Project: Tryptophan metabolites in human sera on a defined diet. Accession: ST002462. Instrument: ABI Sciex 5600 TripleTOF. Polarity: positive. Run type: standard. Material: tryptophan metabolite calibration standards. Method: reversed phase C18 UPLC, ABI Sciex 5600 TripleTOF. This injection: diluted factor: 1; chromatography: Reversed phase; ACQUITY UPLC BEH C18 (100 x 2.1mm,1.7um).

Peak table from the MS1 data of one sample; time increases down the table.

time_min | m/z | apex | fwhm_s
16.83 | 127.124 | 6.4e1 | 18
16.83 | 123.054 | 6.1e1 | 32
16.83 | 133.943 | 5.8e1 | 11
16.83 | 200.096 | 5.8e1 | 12
16.83 | 339.220 | 5.6e1 | 14
16.83 | 93.078 | 5.5e1 | 21
16.87 | 88.119 | 8.2e1 | 16
16.87 | 149.107 | 7.6e1 | 30
16.87 | 157.138 | 6.3e1 | 37
16.91 | 191.124 | 1.0e2 | 32
16.91 | 155.098 | 6.9e1 | 28
16.94 | 311.185 | 2.2e2 | 71
16.94 | 327.241 | 1.8e2 | 34
16.94 | 221.178 | 1.7e2 | 53
16.94 | 255.262 | 1.6e2 | 16
16.94 | 371.210 | 1.6e2 | 23
16.94 | 242.312 | 1.5e2 | 32
16.94 | 327.179 | 1.2e2 | 16
16.94 | 375.337 | 1.1e2 | 69
16.94 | 340.394 | 1.1e2 | 11
16.94 | 329.313 | 1.0e2 | 21
16.94 | 293.176 | 1.0e2 | 21
16.94 | 249.210 | 1.0e2 | 14
16.94 | 123.091 | 9.6e1 | 25
16.94 | 163.093 | 9.5e1 | 25
16.94 | 206.110 | 8.8e1 | 28
16.94 | 204.159 | 8.4e1 | 14
16.94 | 179.163 | 7.9e1 | 16
16.94 | 147.103 | 5.8e1 | 14
16.98 | 229.242 | 1.5e2 | 25
16.98 | 221.140 | 1.3e2 | 62
16.98 | 144.011 | 9.7e1 | 23
16.98 | 413.232 | 9.0e1 | 18
16.98 | 151.143 | 8.2e1 | 14
16.98 | 125.975 | 7.3e1 | 18
16.98 | 185.004 | 6.2e1 | 16
16.98 | 213.173 | 5.9e1 | 25
16.98 | 132.077 | 5.3e1 | 16
17.02 | 341.349 | 1.9e2 | 14
17.02 | 372.363 | 1.6e2 | 18
17.02 | 471.287 | 1.5e2 | 30
17.02 | 258.127 | 1.2e2 | 62
17.02 | 199.192 | 1.2e2 | 60
17.02 | 381.328 | 1.2e2 | 32
17.02 | 371.218 | 1.2e2 | 32
17.02 | 309.240 | 1.1e2 | 14
17.02 | 237.249 | 1.0e2 | 11
17.02 | 368.354 | 9.5e1 | 25
17.02 | 267.298 | 8.8e1 | 32
17.02 | 129.080 | 8.6e1 | 46
17.02 | 209.177 | 6.9e1 | 21
17.06 | 226.206 | 1.9e2 | 53
17.06 | 270.313 | 1.9e2 | 23
17.06 | 275.198 | 1.5e2 | 28
17.06 | 271.150 | 1.5e2 | 18
17.06 | 245.111 | 1.3e2 | 18
17.06 | 227.226 | 1.2e2 | 48
17.06 | 309.171 | 1.1e2 | 11
17.06 | 200.117 | 1.0e2 | 21
17.10 | 473.407 | 2.1e2 | 28
17.10 | 268.135 | 1.6e2 | 23
17.10 | 384.371 | 1.3e2 | 16
17.10 | 253.210 | 1.2e2 | 60
17.10 | 327.217 | 1.1e2 | 62
17.10 | 311.220 | 1.1e2 | 51
17.10 | 301.110 | 7.9e1 | 32
17.14 | 493.279 | 2.2e2 | 16
17.14 | 341.136 | 2.2e2 | 39
17.14 | 365.182 | 2.0e2 | 30
17.14 | 461.389 | 1.9e2 | 41
17.14 | 267.154 | 1.9e2 | 32
17.14 | 356.342 | 1.9e2 | 55
17.14 | 220.016 | 1.8e2 | 23
17.14 | 205.004 | 1.5e2 | 23
17.14 | 253.245 | 1.4e2 | 28
17.14 | 259.221 | 1.4e2 | 25
17.14 | 291.195 | 1.3e2 | 30
17.14 | 331.250 | 1.3e2 | 18
17.14 | 277.249 | 1.3e2 | 30
17.14 | 281.280 | 1.3e2 | 48
17.14 | 352.355 | 1.2e2 | 12
17.14 | 246.035 | 1.2e2 | 9
17.14 | 340.399 | 1.2e2 | 18
17.14 | 271.297 | 1.2e2 | 28
17.14 | 349.333 | 1.1e2 | 16
17.14 | 271.185 | 1.1e2 | 25
17.14 | 353.239 | 1.1e2 | 21
17.14 | 402.354 | 1.1e2 | 21
17.14 | 240.221 | 1.0e2 | 23
17.14 | 339.347 | 9.7e1 | 37
17.14 | 459.239 | 9.1e1 | 21
17.14 | 273.143 | 9.1e1 | 11
17.14 | 337.208 | 9.0e1 | 18
17.14 | 216.949 | 8.4e1 | 18
17.14 | 125.118 | 7.2e1 | 23
17.17 | 373.279 | 2.3e2 | 18
17.17 | 384.376 | 1.9e2 | 14
17.17 | 372.150 | 1.7e2 | 32
17.17 | 421.289 | 1.1e2 | 18
17.17 | 327.117 | 1.1e2 | 30
17.17 | 293.245 | 1.0e2 | 37
17.17 | 239.154 | 9.4e1 | 44
17.17 | 56.015 | 8.4e1 | 53
17.21 | 218.133 | 2.1e2 | 25
17.21 | 183.123 | 1.9e2 | 12
17.21 | 164.161 | 1.9e2 | 44
17.21 | 97.961 | 1.8e2 | 25
17.21 | 163.128 | 1.7e2 | 16
17.25 | 121.039 | 2.0e2 | 12
17.25 | 70.997 | 1.5e2 | 64
17.25 | 157.100 | 1.4e2 | 18
17.25 | 359.340 | 1.2e2 | 16
17.25 | 277.178 | 9.2e1 | 21
17.25 | 206.111 | 8.4e1 | 30
17.25 | 75.049 | 7.9e1 | 18
17.29 | 359.363 | 1.6e2 | 18
17.29 | 355.154 | 1.5e2 | 60
17.29 | 235.159 | 1.3e2 | 55
17.29 | 409.317 | 5.9e1 | 18
17.33 | 395.384 | 1.8e2 | 41
17.33 | 257.278 | 1.4e2 | 39
17.33 | 405.323 | 1.4e2 | 34
17.33 | 255.262 | 1.2e2 | 21
17.33 | 433.390 | 7.0e1 | 21
17.33 | 241.206 | 6.9e1 | 18
17.37 | 295.188 | 2.4e2 | 55
17.37 | 235.196 | 2.4e2 | 57
17.37 | 273.200 | 2.3e2 | 64
17.37 | 257.166 | 2.0e2 | 9
17.37 | 443.387 | 2.0e2 | 21
17.37 | 265.135 | 1.9e2 | 18
17.37 | 420.374 | 1.8e2 | 30
17.37 | 239.264 | 1.8e2 | 30
17.37 | 193.143 | 1.7e2 | 62
17.37 | 309.243 | 1.7e2 | 21
17.37 | 223.195 | 1.7e2 | 16
17.37 | 223.155 | 1.7e2 | 18
17.37 | 355.114 | 1.7e2 | 11
17.37 | 393.262 | 1.7e2 | 34
17.37 | 367.219 | 1.7e2 | 14
17.37 | 213.169 | 1.6e2 | 18
17.37 | 235.123 | 1.6e2 | 14
17.37 | 226.977 | 1.5e2 | 53
17.37 | 197.139 | 1.5e2 | 14
17.37 | 351.347 | 1.5e2 | 21
17.37 | 253.136 | 1.4e2 | 37
17.37 | 255.729 | 1.3e2 | 28
17.37 | 445.174 | 1.3e2 | 28
17.37 | 321.280 | 1.3e2 | 16
17.37 | 281.202 | 1.3e2 | 18
17.37 | 178.142 | 1.3e2 | 51
17.37 | 245.108 | 1.3e2 | 57
17.37 | 181.105 | 1.2e2 | 57
17.37 | 247.270 | 1.2e2 | 21
17.37 | 169.105 | 1.2e2 | 64
17.37 | 326.419 | 1.1e2 | 46
17.37 | 145.969 | 1.1e2 | 34
17.37 | 88.120 | 1.1e2 | 25
17.37 | 207.124 | 1.1e2 | 30
17.37 | 211.134 | 1.0e2 | 69
17.37 | 237.173 | 1.0e2 | 21
17.37 | 129.066 | 9.9e1 | 37
17.37 | 242.148 | 9.9e1 | 16
17.37 | 157.139 | 9.8e1 | 14
17.37 | 191.090 | 9.8e1 | 21
17.37 | 175.166 | 9.5e1 | 39
17.37 | 153.106 | 9.1e1 | 37
17.37 | 421.383 | 9.0e1 | 23
17.37 | 111.127 | 8.3e1 | 23
17.37 | 141.009 | 8.2e1 | 28
17.37 | 249.214 | 8.1e1 | 25
17.37 | 189.148 | 8.1e1 | 18
17.37 | 145.137 | 7.1e1 | 16
17.37 | 151.127 | 6.8e1 | 14
17.40 | 61.044 | 2.4e2 | 41
17.40 | 84.003 | 2.3e2 | 30
17.40 | 188.075 | 2.2e2 | 67
17.40 | 109.111 | 1.8e2 | 51
17.40 | 91.061 | 1.7e2 | 67
17.40 | 401.349 | 1.7e2 | 25
17.40 | 251.154 | 1.6e2 | 46
17.40 | 477.423 | 1.6e2 | 14
17.40 | 138.991 | 1.5e2 | 69
17.40 | 187.081 | 1.4e2 | 62
17.40 | 92.044 | 1.4e2 | 16
17.40 | 277.212 | 1.4e2 | 48
17.40 | 229.233 | 1.3e2 | 14
17.40 | 177.182 | 1.2e2 | 55
17.40 | 125.976 | 1.2e2 | 18
17.40 | 158.170 | 1.2e2 | 39
17.40 | 156.137 | 1.1e2 | 16
17.40 | 153.143 | 1.1e2 | 57
17.40 | 102.100 | 1.1e2 | 39
17.40 | 309.168 | 9.9e1 | 23
17.40 | 281.170 | 9.7e1 | 30
17.40 | 353.234 | 9.6e1 | 16
17.40 | 138.141 | 9.5e1 | 16
17.40 | 285.166 | 9.3e1 | 76
17.40 | 209.142 | 9.0e1 | 14
17.40 | 79.027 | 8.9e1 | 32
